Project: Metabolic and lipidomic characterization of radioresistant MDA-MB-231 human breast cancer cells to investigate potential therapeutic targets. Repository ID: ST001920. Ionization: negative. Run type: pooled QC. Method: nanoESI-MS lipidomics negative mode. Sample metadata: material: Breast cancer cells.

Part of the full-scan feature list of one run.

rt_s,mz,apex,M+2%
75,638.2,3.2e3,-
75,582.1,5.0e3,-
75,589.0,4.5e3,-
75,721.5,3.0e3,-
75,596.2,7.4e3,-
75,567.1,6.5e3,-
75,819.4,4.6e3,-
75,614.8,3.6e3,-
75,636.3,2.8e3,-
76,595.3,6.1e3,-
76,557.4,3.7e3,-
76,805.1,3.2e3,-
76,560.0,5.3e3,-
76,576.1,4.8e3,-
76,588.8,4.1e3,-
76,749.6,3.5e3,-
76,883.6,3.2e3,-
76,832.7,3.1e3,-
76,836.1,2.9e3,-
76,1060.5,2.9e3,-
76,538.1,6.3e3,-
76,580.1,4.6e3,-
76,1066.2,4.0e3,-
76,1069.6,3.8e3,-
76,539.8,3.6e3,-
76,589.8,3.5e3,-
76,540.3,3.5e3,-
76,748.9,3.2e3,-
76,762.1,2.9e3,-
76,720.6,2.8e3,-
76,616.1,6.9e3,-
76,807.2,6.7e3,-
76,835.5,5.5e3,-
76,577.7,4.9e3,-
76,805.7,4.2e3,-
76,552.1,4.1e3,-
76,577.4,3.7e3,-
76,1014.4,3.5e3,-
76,764.6,3.2e3,-
76,633.9,3.0e3,-
76,859.7,2.8e3,-
76,582.6,6.6e3,-
76,609.7,5.5e3,-
76,863.8,5.0e3,-
76,888.6,4.2e3,-
76,834.0,3.4e3,-
76,549.2,2.9e3,-
76,777.5,2.8e3,-
76,610.4,6.6e3,-
76,750.6,4.0e3,-
76,861.6,3.9e3,-
76,557.0,5.8e3,-
76,549.1,3.9e3,-
76,509.9,3.1e3,-
76,642.1,2.8e3,-
76,886.6,6.8e3,-
76,578.3,6.7e3,-
76,758.2,5.6e3,-
76,538.7,4.4e3,-
76,1062.1,3.2e3,-
76,889.6,2.9e3,-
76,1088.1,2.8e3,-
77,509.4,5.0e3,-
77,834.3,3.2e3,-
77,511.9,3.1e3,-
77,773.7,3.0e3,-
77,1088.8,2.8e3,-
77,558.1,4.8e3,-
77,816.5,3.1e3,-
77,595.2,6.7e3,-
77,634.9,3.8e3,-
77,810.9,3.5e3,-
77,1062.2,3.1e3,-
77,666.2,2.9e3,-
77,632.0,3.9e3,-
77,1064.5,3.9e3,-
77,791.3,3.8e3,-
77,580.9,3.8e3,-
77,617.3,3.8e3,-
77,1042.4,3.7e3,-
77,838.5,3.5e3,-
77,1060.6,2.9e3,-
77,817.9,2.8e3,-
77,590.1,5.2e3,-
77,718.8,3.5e3,-
77,865.5,2.8e3,-
77,596.3,7.5e3,-
77,509.1,6.5e3,-
77,539.1,5.8e3,-
77,766.5,3.4e3,-
77,1062.5,3.1e3,-
77,1038.9,3.0e3,-
77,1090.6,2.9e3,-
77,595.2,6.6e3,-
77,590.1,4.6e3,-
77,836.9,3.5e3,-
77,616.0,6.7e3,-
77,550.4,4.2e3,-
77,581.1,3.6e3,-
77,806.7,3.1e3,-
77,792.6,2.8e3,-
78,818.4,6.5e3,-
78,748.6,6.3e3,-
78,606.7,5.0e3,-
78,606.3,4.2e3,-
78,597.3,4.1e3,-
78,888.8,4.0e3,-
78,600.0,3.7e3,-
78,831.3,3.6e3,-
78,772.5,3.0e3,-
78,578.1,6.3e3,-
78,633.2,4.0e3,-
78,640.0,3.7e3,-
78,762.1,3.4e3,-
78,569.2,3.4e3,-
78,1012.3,3.0e3,-
78,820.4,2.9e3,-
78,716.7,2.8e3,-
78,785.0,5.1e3,-
78,758.1,4.9e3,-
78,790.7,4.6e3,-
78,634.1,3.5e3,-
78,865.5,3.0e3,-
78,631.0,2.9e3,-
78,612.7,4.7e3,-
78,577.2,4.5e3,-
78,579.0,4.5e3,-
78,844.6,3.1e3,-
78,610.9,7.3e3,-
78,535.6,5.5e3,-
78,632.0,4.1e3,-
78,591.0,3.8e3,-
78,533.4,3.5e3,-
78,609.5,7.3e3,-
78,551.1,4.8e3,-
78,588.4,4.7e3,-
78,591.9,3.6e3,-
78,640.9,3.1e3,-
78,819.7,3.1e3,-
78,863.8,4.9e3,-
78,581.4,3.2e3,-
78,626.3,3.1e3,-
79,613.1,5.6e3,-
79,607.3,4.7e3,-
79,552.3,4.0e3,-
79,804.4,3.0e3,-
79,587.3,7.3e3,-
79,583.4,6.3e3,-
79,861.6,4.6e3,-
79,511.4,4.2e3,-
79,805.5,4.0e3,-
79,774.5,3.7e3,-
79,593.2,3.3e3,-
79,1088.4,2.9e3,-
79,580.3,5.1e3,-
79,589.2,3.9e3,-
79,614.5,3.9e3,-
79,558.6,6.3e3,-
79,607.0,5.7e3,-
79,818.4,5.4e3,-
79,567.2,5.3e3,-
79,1040.5,4.1e3,-
79,616.9,4.0e3,-
79,744.6,3.0e3,-
79,635.1,2.9e3,-
79,538.2,6.5e3,-
79,1065.1,4.3e3,-
79,567.1,5.3e3,-
79,783.9,4.5e3,-
79,606.5,3.8e3,-
79,582.1,5.9e3,-
79,578.6,4.6e3,-
79,746.6,3.4e3,-
79,589.5,3.3e3,-
79,605.8,3.2e3,-
79,793.4,2.8e3,-
79,511.1,6.6e3,-
79,863.6,6.0e3,-
79,819.5,4.4e3,-
79,567.5,4.1e3,-
79,540.1,4.0e3,-
79,775.6,3.9e3,-
79,598.0,3.3e3,-
79,510.1,3.1e3,-
79,624.0,3.1e3,-
79,812.4,2.9e3,-
80,759.1,5.8e3,-
80,809.1,5.1e3,-
80,630.9,3.5e3,-
80,1012.5,3.0e3,-
80,718.6,6.3e3,-
80,592.2,5.8e3,-
80,633.0,3.9e3,-
80,532.8,2.8e3,-
80,539.1,7.2e3,-
80,559.6,5.6e3,-
80,615.5,4.5e3,-
80,618.1,3.9e3,-
80,605.3,3.6e3,-
80,626.0,3.2e3,-
80,864.5,2.9e3,-
80,596.2,6.5e3,-
80,592.1,5.6e3,-
80,633.9,3.3e3,-
80,533.1,3.2e3,-
80,610.0,7.4e3,-
80,582.3,6.0e3,-
80,550.1,4.9e3,-
80,556.8,4.1e3,-
80,615.0,4.0e3,-
80,510.5,3.8e3,-
80,1038.0,3.5e3,-
80,790.4,6.0e3,-
80,537.9,5.7e3,-
80,863.3,3.4e3,-
80,859.5,2.8e3,-
80,807.3,7.3e3,-
80,718.6,5.1e3,-
80,719.6,4.2e3,-
80,591.7,3.7e3,-
80,792.4,3.6e3,-
80,838.6,3.5e3,-
80,816.4,3.0e3,-
80,883.7,3.0e3,-
80,646.2,2.8e3,-
80,587.8,6.9e3,-
80,558.2,5.7e3,-
80,785.1,5.6e3,-
80,810.6,3.9e3,-
80,775.7,3.7e3,-
80,507.2,3.4e3,-
80,642.1,3.4e3,-
80,634.7,2.8e3,-
81,590.1,6.0e3,-
81,762.4,4.0e3,-
81,617.8,3.0e3,-
81,624.9,2.9e3,-
81,588.0,6.9e3,-
81,632.2,4.0e3,-
81,1065.5,3.8e3,-
81,831.7,3.7e3,-
81,576.8,3.4e3,-
81,1063.0,3.2e3,-
81,560.6,7.3e3,-
81,596.7,4.8e3,-
81,607.6,4.7e3,-
81,844.4,4.1e3,-
81,1068.6,4.0e3,-
81,776.5,3.2e3,-
81,1069.1,3.1e3,-
81,639.1,3.0e3,-
81,806.0,3.0e3,-
81,1040.5,4.3e3,-
81,1066.8,4.3e3,-
81,857.6,2.8e3,-
81,835.0,3.0e3,-
81,538.2,6.4e3,-
81,567.7,4.5e3,-
81,577.0,4.3e3,-
81,606.2,3.3e3,-
81,835.7,5.3e3,-
81,580.2,5.3e3,-
81,719.6,4.1e3,-
81,1038.7,3.1e3,-
81,580.5,4.7e3,-
81,552.3,4.7e3,-
81,746.5,3.7e3,-
82,550.0,5.5e3,-
82,534.1,4.2e3,-
82,598.2,4.1e3,-
82,630.1,2.9e3,-
82,615.8,6.8e3,-
82,861.7,4.2e3,-
82,512.2,4.0e3,-
82,579.1,4.0e3,-
82,744.6,3.2e3,-
82,1060.9,3.2e3,-
82,638.1,3.1e3,-
82,635.9,2.9e3,-
82,616.2,6.9e3,-
82,576.1,4.7e3,-
82,593.5,4.1e3,-
82,577.2,3.8e3,-
82,749.6,3.7e3,-
82,750.5,3.5e3,-
82,831.5,3.5e3,-
82,834.3,3.3e3,-
82,626.2,3.1e3,-
82,889.5,2.8e3,-
82,539.4,5.7e3,-
82,758.1,5.1e3,-
82,600.1,4.4e3,-
82,552.0,3.8e3,-
82,1014.5,3.1e3,-
82,1069.6,2.9e3,-
82,608.8,7.4e3,-
82,593.7,7.0e3,-
82,810.3,4.4e3,-
82,783.8,4.4e3,-
82,716.6,3.0e3,-
82,863.8,5.0e3,-
82,1036.5,3.0e3,-
82,581.5,2.8e3,-
82,864.6,4.7e3,-
82,805.5,3.9e3,-
82,549.0,3.5e3,-
82,591.4,3.4e3,-
82,722.6,3.4e3,-
82,773.8,3.0e3,-
82,791.4,2.9e3,-
82,744.8,2.9e3,-
82,617.0,5.3e3,-
82,630.8,4.3e3,-
82,775.5,3.9e3,-
82,1041.3,3.8e3,-
82,764.4,3.2e3,-
83,608.2,7.0e3,-
83,595.1,6.6e3,-
83,836.6,4.4e3,-
83,606.3,4.3e3,-
83,510.7,3.7e3,-
83,610.3,7.4e3,-
83,761.3,7.4e3,-
83,718.5,6.0e3,-
83,593.2,5.4e3,-
83,888.6,3.9e3,-
83,749.7,3.7e3,-
83,1063.2,3.3e3,-
83,1012.5,3.3e3,-
83,766.6,3.1e3,-
83,1086.8,3.2e3,-
83,883.6,3.1e3,-
83,595.4,4.3e3,-
83,630.2,3.8e3,-
83,640.3,3.4e3,-
83,619.2,3.2e3,-
83,804.6,3.1e3,-
83,635.1,2.9e3,-
83,507.1,2.8e3,-
83,599.3,2.8e3,-
83,808.1,7.4e3,-
83,774.5,4.0e3,-
83,773.6,2.9e3,-
83,583.1,7.5e3,-
83,539.1,7.1e3,-
83,509.1,6.8e3,-
83,589.0,5.1e3,-
83,861.7,4.4e3,-
83,533.2,3.3e3,-
83,1086.4,3.2e3,-
83,634.9,2.9e3,-
83,578.4,6.0e3,-
83,609.4,5.4e3,-
83,632.6,4.1e3,-
83,1065.2,3.7e3,-
83,569.2,3.5e3,-
83,599.0,2.9e3,-
83,790.0,3.8e3,-
83,750.7,3.3e3,-
84,598.2,4.5e3,-
84,613.6,4.4e3,-
84,784.0,4.4e3,-
84,600.0,4.0e3,-
84,1041.5,3.1e3,-
84,550.6,3.1e3,-
84,1088.6,3.0e3,-
84,832.9,2.8e3,-
84,748.6,6.0e3,-
84,774.5,3.6e3,-
84,1038.5,3.6e3,-
84,614.5,2.9e3,-
84,889.5,2.8e3,-
84,511.1,5.5e3,-
84,1067.0,4.7e3,-
84,576.0,4.4e3,-
84,614.1,4.4e3,-
84,834.0,3.7e3,-
84,1064.6,3.1e3,-
84,606.9,6.7e3,-
84,567.0,5.8e3,-
84,835.6,5.3e3,-
84,577.8,5.1e3,-
84,632.8,4.6e3,-
84,550.2,4.5e3,-
84,590.4,4.3e3,-
84,792.4,3.0e3,-
84,820.6,2.9e3,-
84,610.5,7.0e3,-
84,789.6,6.8e3,-
84,537.9,5.4e3,-
84,1040.8,3.5e3,-
84,804.9,2.9e3,-
84,865.5,2.8e3,-
84,596.1,6.6e3,-
84,886.7,6.0e3,-
84,805.7,4.0e3,-
84,1068.8,3.8e3,-
84,630.3,3.4e3,-
84,512.0,2.8e3,-
84,807.5,7.5e3,-
